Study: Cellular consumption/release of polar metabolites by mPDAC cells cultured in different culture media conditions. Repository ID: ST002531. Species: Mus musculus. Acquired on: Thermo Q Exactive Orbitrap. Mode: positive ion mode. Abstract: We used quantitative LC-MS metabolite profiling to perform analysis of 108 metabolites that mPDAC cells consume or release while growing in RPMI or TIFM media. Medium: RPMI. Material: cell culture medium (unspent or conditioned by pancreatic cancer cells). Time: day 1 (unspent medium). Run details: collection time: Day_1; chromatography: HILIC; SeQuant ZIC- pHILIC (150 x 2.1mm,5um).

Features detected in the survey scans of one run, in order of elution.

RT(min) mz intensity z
2.29 298.165 2.0e5 -
2.29 455.415 1.7e5 -
2.31 343.296 6.0e5 1
2.31 432.279 5.9e5 -
2.31 360.062 4.0e5 -
2.33 438.436 3.6e5 -
2.33 146.118 2.1e5 -
2.33 817.582 1.7e5 -
2.33 455.336 1.5e5 -
2.33 807.670 1.4e5 -
2.35 469.810 1.1e5 -
2.37 272.259 5.9e5 -
2.37 748.592 5.0e5 1
2.37 314.218 3.4e5 -
2.37 353.049 2.3e5 -
2.37 428.250 1.8e5 -
2.37 230.248 1.7e5 -
2.37 638.281 1.7e5 -
2.37 433.284 1.4e5 -
2.37 92.080 1.1e5 -
2.37 159.625 1.0e5 -
2.37 213.160 9.0e4 -
2.39 740.605 2.0e5 -
2.39 219.143 1.8e5 -
2.39 745.559 1.7e5 -
2.39 198.186 1.5e5 -
2.39 266.173 1.4e5 -
2.39 520.510 1.3e5 -
2.41 327.202 2.0e5 -
2.41 384.223 1.9e5 -
2.41 496.363 1.9e5 -
2.41 415.283 1.2e5 -
2.43 357.279 4.7e5 1
2.43 270.192 4.1e5 -
2.43 253.165 2.7e5 -
2.43 333.145 2.5e5 -
2.43 553.978 1.2e5 -
2.43 407.431 1.1e5 -
2.43 450.322 9.6e4 -
2.43 906.258 7.2e4 -
